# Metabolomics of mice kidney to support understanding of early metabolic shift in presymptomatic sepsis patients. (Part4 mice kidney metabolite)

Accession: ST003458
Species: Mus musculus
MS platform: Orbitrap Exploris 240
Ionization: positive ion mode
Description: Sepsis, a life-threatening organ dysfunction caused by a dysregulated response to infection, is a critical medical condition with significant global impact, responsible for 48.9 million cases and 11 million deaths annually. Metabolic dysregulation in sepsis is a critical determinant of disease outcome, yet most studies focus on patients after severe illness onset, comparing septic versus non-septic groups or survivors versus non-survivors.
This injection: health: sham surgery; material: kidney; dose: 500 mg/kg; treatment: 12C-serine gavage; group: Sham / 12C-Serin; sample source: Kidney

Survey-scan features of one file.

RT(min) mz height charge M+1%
6.51 598.015 4.1e5 3 92
6.51 615.340 2.5e5 - -
6.51 829.451 2.2e5 - -
6.51 505.280 2.1e5 - -
6.52 492.817 1.6e6 2 49
6.52 616.331 1.5e6 1 58
6.52 683.855 1.3e6 2 73
6.52 822.776 1.2e6 3 123
6.52 584.310 6.6e5 2 61
6.52 727.097 4.9e5 - -
6.52 414.249 4.1e5 - -
6.52 660.025 3.9e5 3 136
6.52 666.429 3.5e5 - -
6.52 727.430 3.1e5 - -
6.52 782.152 2.9e5 - -
6.52 809.422 2.3e5 - -
6.53 387.261 1.7e6 - -
6.53 541.608 1.4e6 3 92
6.53 811.908 1.3e6 2 81
6.53 529.303 1.2e6 - -
6.53 526.962 9.7e5 3 105
6.53 166.086 8.9e5 - -
6.53 288.192 8.6e5 - -
6.53 401.287 8.3e5 - -
6.53 798.947 8.1e5 2 93
6.53 603.000 6.8e5 3 112
6.53 72.081 6.6e5 - -
6.53 174.149 5.9e5 - -
6.53 316.212 5.8e5 - -
6.53 564.288 5.7e5 - -
6.53 409.242 4.9e5 - -
6.53 477.770 4.5e5 - -
6.53 846.428 4.4e5 - -
6.53 446.259 4.3e5 - -
6.53 665.369 4.1e5 2 86
6.53 409.724 3.8e5 - -
6.53 484.277 3.7e5 - -
6.53 310.174 3.4e5 - -
6.53 130.086 3.2e5 - -
6.53 185.128 2.8e5 - -
6.53 612.340 2.6e5 - -
6.53 869.478 2.0e5 - -
6.54 636.357 1.8e6 3 102
6.54 491.250 1.5e6 - -
6.54 386.719 1.4e6 - -
6.54 297.127 1.4e6 - -
6.54 657.431 1.2e6 - -
6.54 673.358 1.2e6 2 56
6.54 606.358 8.3e5 - -
6.54 486.257 6.9e5 - -
6.54 587.683 6.7e5 - -
6.54 606.107 6.2e5 2 83
6.54 508.238 6.1e5 - -
6.54 477.519 6.0e5 2 41
6.54 366.203 5.0e5 - -
6.54 578.953 4.4e5 3 99
6.54 414.188 4.3e5 - -
6.54 641.364 4.2e5 - -
6.54 573.334 3.3e5 - -
6.54 864.436 3.2e5 - -
6.54 762.980 3.2e5 - -
6.54 580.316 2.7e5 - -
6.54 843.417 2.6e5 - -
6.54 388.185 2.6e5 - -
6.54 501.246 2.5e5 - -
6.54 656.410 2.4e5 - -
6.55 636.826 1.6e6 2 61
6.55 601.288 1.4e6 2 54
6.55 712.640 1.1e6 - -
6.55 257.150 1.0e6 - -
6.55 256.166 9.6e5 - -
6.55 429.584 9.3e5 - -
6.55 624.843 9.0e5 2 59
6.55 787.913 9.0e5 2 73
6.55 643.873 7.6e5 - -
6.55 712.891 6.8e5 - -
6.55 682.380 6.8e5 2 45
6.55 503.325 6.1e5 - -
6.55 681.674 6.0e5 3 144
6.55 682.129 5.1e5 2 121
6.55 659.033 4.1e5 - -
6.55 909.505 2.9e5 - -
6.55 702.376 2.5e5 - -
6.55 681.363 2.1e5 - -
6.55 909.838 2.1e5 - -
6.56 738.716 1.4e6 3 131
6.56 233.150 1.2e6 - -
6.56 594.350 9.1e5 - -
6.56 554.539 9.0e5 - -
6.56 345.213 8.6e5 - -
6.56 496.318 8.1e5 - -
6.56 364.227 6.2e5 - -
6.56 554.288 5.8e5 2 89
6.56 629.994 5.7e5 3 93
6.56 690.131 5.5e5 - -
6.56 587.314 4.6e5 3 61
6.56 730.400 4.4e5 - -
6.56 564.333 4.4e5 - -
6.56 690.382 4.3e5 - -
6.56 735.260 3.9e5 - -
6.56 683.391 3.5e5 3 107
6.56 920.174 2.3e5 - -
6.58 434.947 1.0e6 3 54
6.58 651.917 8.3e5 2 84
6.58 764.459 4.1e5 3 119
6.58 575.323 4.0e5 2 62
6.58 867.438 3.3e5 - -
6.58 785.396 2.4e5 - -
6.58 786.831 1.9e5 - -
6.59 874.831 1.8e6 - -
6.59 578.359 1.7e6 2 67
6.59 775.406 1.5e6 3 98
6.59 874.631 1.4e6 - -
6.59 729.194 1.2e6 - -
6.59 260.161 1.2e6 - -
6.59 132.102 8.6e5 - -
6.59 729.361 8.4e5 - -
6.59 282.142 6.7e5 - -
6.59 697.705 6.3e5 3 110
6.59 582.056 5.7e5 - -
6.59 729.528 5.1e5 - -
6.59 438.725 5.0e5 - -
6.59 509.201 4.9e5 - -
6.59 620.338 4.7e5 - -
6.59 687.879 4.2e5 - -
6.59 327.138 3.8e5 - -
6.59 728.860 3.3e5 - -
6.59 688.130 3.2e5 - -
6.59 667.343 2.9e5 2 82
6.59 699.992 2.9e5 - -
6.59 223.154 2.5e5 - -
6.60 846.469 1.8e6 2 93
6.60 472.325 1.7e6 - -
6.60 371.235 1.5e6 2 45
6.60 875.032 1.3e6 - -
6.60 875.232 1.1e6 - -
6.60 703.900 8.3e5 - -
6.60 500.766 3.3e5 - -
6.60 694.721 3.2e5 - -
6.60 807.577 3.1e5 - -
6.60 900.843 2.1e5 - -
6.61 336.192 1.6e6 - -
6.61 511.793 1.5e6 2 69
6.61 346.234 1.4e6 - -
6.61 574.319 1.4e6 2 54
6.61 331.989 1.3e6 3 78
6.61 302.208 1.0e6 - -
6.61 296.158 9.5e5 - -
6.61 644.909 8.7e5 2 72
6.61 497.480 7.5e5 2 46
6.61 542.349 7.2e5 - -
6.61 368.216 7.0e5 - -
6.61 797.000 7.0e5 - -
6.61 796.801 7.0e5 - -
6.61 324.190 6.6e5 - -
6.61 637.679 6.5e5 - -
6.61 430.276 6.3e5 - -
6.61 797.200 5.4e5 - -
6.61 781.411 4.8e5 - -
6.61 636.369 4.7e5 - -
6.61 490.285 4.0e5 - -
6.61 585.312 3.4e5 - -
6.61 686.348 2.5e5 - -
6.61 926.501 2.2e5 - -
6.62 716.895 2.0e6 2 73
6.62 712.869 1.8e6 2 72
6.62 637.078 1.6e6 - -
6.62 433.748 1.5e6 2 47
6.62 636.826 1.1e6 2 58
6.62 680.412 1.0e6 2 96
6.62 759.076 9.8e5 - -
6.62 257.150 9.7e5 - -
6.62 413.756 9.5e5 - -
6.62 256.166 9.2e5 - -
6.62 549.783 8.3e5 - -
6.62 759.188 8.1e5 - -
6.62 758.964 7.6e5 - -
6.62 453.944 7.2e5 3 98
6.62 853.833 7.0e5 - -
6.62 368.161 6.0e5 - -
6.62 358.174 5.6e5 - -
6.62 446.241 5.5e5 - -
6.62 772.422 5.0e5 3 129
6.62 704.638 4.8e5 - -
6.62 709.384 4.7e5 - -
6.62 575.353 4.7e5 - -
6.62 772.253 3.7e5 - -
6.62 759.408 3.7e5 - -
6.62 771.433 3.5e5 - -
6.62 850.159 2.7e5 3 154
6.62 793.399 2.0e5 2 88
6.63 478.266 1.7e6 3 77
6.63 524.794 1.5e6 2 55
6.63 561.299 1.4e6 - -
6.63 561.049 1.2e6 2 85
6.63 568.346 1.0e6 2 61
6.63 580.070 7.4e5 - -
6.63 553.994 6.9e5 3 62
6.63 761.781 6.5e5 - -
6.63 521.748 6.5e5 - -
6.63 794.921 6.4e5 - -
6.63 255.132 5.8e5 - -
6.63 748.399 5.2e5 - -
6.63 747.729 5.1e5 - -
6.63 586.671 4.6e5 - -
6.63 807.402 4.0e5 - -
6.63 753.399 2.8e5 - -
6.63 736.391 2.7e5 - -
6.63 213.160 2.3e5 - -
6.63 169.086 2.0e5 - -
6.64 657.675 1.9e6 3 114
6.64 640.581 1.8e6 2 39
6.64 194.081 1.6e6 - -
6.64 853.438 1.5e6 3 164
6.64 373.245 1.5e6 - -
6.64 640.331 1.2e6 2 99
6.64 514.982 1.1e6 3 79
6.64 693.428 9.4e5 - -
6.64 623.842 8.7e5 2 43
6.64 76.039 8.6e5 - -
6.64 831.618 8.5e5 - -
6.64 831.414 8.2e5 - -
6.64 746.134 7.8e5 3 106
6.64 831.217 7.1e5 - -
6.64 549.323 6.3e5 - -
6.64 829.989 6.0e5 - -
6.64 395.226 4.6e5 - -
6.64 771.063 3.9e5 - -
6.64 553.274 3.8e5 - -
6.65 346.180 1.9e6 - -
6.65 399.128 1.9e6 - -
6.65 662.347 1.3e6 3 104
6.65 608.297 1.3e6 2 54
6.65 668.875 1.3e6 - -
6.65 651.707 8.8e5 3 115
6.65 607.847 8.6e5 2 76
6.65 623.593 6.4e5 2 108
6.65 359.229 5.5e5 - -
6.65 212.118 5.4e5 - -
6.65 571.004 4.8e5 3 68
6.65 704.068 3.5e5 - -
6.65 918.466 2.5e5 - -
6.65 474.286 2.4e5 - -
6.65 895.464 2.3e5 - -
6.65 350.206 2.0e5 - -
6.66 328.223 1.9e6 - -
6.66 754.919 1.5e6 - -
6.66 516.340 1.5e6 - -
6.66 318.202 1.4e6 - -
6.66 665.024 1.3e6 3 113
6.66 338.205 1.2e6 - -
6.66 382.245 1.1e6 - -
6.66 666.644 6.6e5 - -
6.66 596.329 6.5e5 - -
6.66 623.292 6.2e5 - -
6.66 844.199 5.2e5 - -
6.66 340.184 5.1e5 - -
6.66 888.524 4.9e5 - -
6.66 666.143 4.8e5 - -
6.66 529.981 4.2e5 - -
6.66 590.320 4.1e5 - -
6.66 413.276 3.6e5 - -
6.66 437.239 2.4e5 - -
6.67 240.096 1.9e6 - -
6.67 669.350 1.4e6 2 83
6.67 906.974 9.1e5 2 108
6.67 375.203 8.8e5 - -
6.67 612.313 7.8e5 3 135
6.67 203.139 5.8e5 - -
6.67 708.741 5.8e5 - -
6.67 766.409 3.1e5 - -
6.67 143.107 2.1e5 - -
6.69 640.294 1.2e6 2 68
6.69 715.925 1.1e6 2 66
6.69 601.356 8.1e5 2 68
6.69 741.384 6.5e5 3 109
6.69 754.406 5.7e5 - -
6.69 771.903 4.9e5 2 116
6.69 656.342 4.7e5 - -
6.69 223.154 2.1e5 - -
6.69 199.126 2.0e5 - -
6.70 375.130 1.9e6 - -
6.70 263.139 1.6e6 1 13
6.70 783.736 1.5e6 3 128
6.70 588.306 1.5e6 - -
6.70 711.926 1.3e6 2 92
6.70 219.113 1.2e6 - -
6.70 267.134 1.2e6 - -
6.70 609.657 1.1e6 3 78
6.70 202.086 1.0e6 - -
6.70 630.361 1.0e6 2 80
6.70 599.653 8.9e5 3 79
6.70 568.830 8.4e5 - -
6.70 146.118 8.2e5 - -
6.70 360.213 8.1e5 - -
6.70 239.137 7.2e5 - -
6.70 643.933 6.0e5 - -
6.70 588.807 4.7e5 - -
6.70 435.272 4.7e5 - -
6.70 199.180 4.4e5 - -
6.70 283.142 4.2e5 - -
6.70 747.024 3.5e5 - -
6.70 802.043 3.4e5 - -
6.70 785.902 3.3e5 - -
6.70 84.960 2.4e5 - -
6.71 332.218 2.1e6 - -
6.71 804.163 1.7e6 1 48
6.71 596.290 1.5e6 - -
6.71 594.312 1.5e6 2 62
6.71 596.039 1.1e6 2 84
6.71 243.170 1.0e6 - -
6.71 732.183 9.7e5 - -
6.71 794.383 9.7e5 3 125
6.71 397.112 9.6e5 - -
6.71 224.084 9.0e5 - -
6.71 588.055 7.8e5 2 93
6.71 671.051 7.6e5 - -
6.71 670.657 5.8e5 2 121
6.71 360.195 5.3e5 - -
6.71 894.209 5.1e5 - -
6.71 596.791 4.9e5 - -
6.71 391.201 4.8e5 - -
6.71 639.345 3.7e5 3 69
6.71 549.308 3.5e5 - -
6.71 601.786 3.1e5 - -
6.71 786.508 2.3e5 - -
6.72 586.815 1.6e6 - -
6.72 336.138 1.2e6 - -
6.72 765.402 9.1e5 - -
6.72 506.041 8.7e5 - -
6.72 505.790 8.5e5 2 57
6.72 557.137 8.5e5 - -
6.72 297.142 8.0e5 - -
6.72 765.652 7.7e5 - -
6.72 927.556 7.5e5 3 177
6.72 412.210 6.6e5 - -
6.72 731.933 6.6e5 2 119
6.72 393.757 5.5e5 - -
6.72 628.664 5.5e5 - -
6.72 789.413 5.2e5 - -
6.72 541.296 4.3e5 - -
6.72 574.802 4.2e5 - -
6.72 591.810 4.2e5 - -
6.72 167.107 3.9e5 - -
6.72 73.065 3.5e5 - -
6.72 904.254 3.2e5 - -
6.72 724.206 2.2e5 - -
6.73 520.333 1.7e6 - -
6.73 670.913 1.4e6 2 62
6.73 702.717 8.8e5 3 99
6.73 559.344 7.9e5 2 59
6.73 723.604 6.8e5 - -
6.73 724.006 6.2e5 - -
6.73 735.687 5.9e5 - -
6.73 269.147 5.9e5 - -
6.73 710.377 5.0e5 - -
6.73 186.149 4.9e5 - -
6.73 417.235 3.6e5 - -
6.73 394.197 3.5e5 - -
6.73 737.412 2.1e5 - -
6.74 679.757 1.1e6 3 88
6.74 407.266 1.0e6 - -
6.74 730.065 7.2e5 3 117
6.74 510.320 6.6e5 - -
6.74 713.423 6.3e5 - -
6.74 357.215 5.7e5 2 45
6.74 309.181 5.5e5 - -
6.74 510.069 5.3e5 - -
6.74 774.035 4.6e5 - -
6.74 548.303 4.5e5 - -
6.74 755.374 4.3e5 - -
6.74 928.640 3.1e5 - -
6.74 315.105 2.8e5 - -
6.74 799.433 2.7e5 - -
6.74 159.065 2.3e5 - -
6.75 646.738 1.6e6 - -
6.75 646.536 1.5e6 - -
6.75 499.804 1.3e6 2 51
6.75 807.918 1.3e6 2 56
6.75 646.336 1.0e6 1 24
6.75 807.669 9.7e5 2 125
6.75 646.937 9.4e5 - -
6.75 593.667 8.1e5 3 100
6.75 261.145 8.0e5 - -
6.75 524.830 7.8e5 2 76
6.75 380.218 6.5e5 - -
6.75 647.138 6.1e5 - -
6.75 699.674 5.8e5 - -
6.75 744.394 5.7e5 - -
6.75 366.202 5.1e5 - -
6.75 340.260 4.6e5 - -
6.75 206.154 3.6e5 - -
6.75 402.200 3.4e5 - -
6.75 773.865 3.2e5 - -
6.75 627.313 3.1e5 - -
6.75 621.324 2.8e5 - -
6.76 662.884 1.9e6 2 79
6.76 708.763 1.6e6 - -
6.76 708.563 1.4e6 - -
6.76 708.964 1.1e6 - -
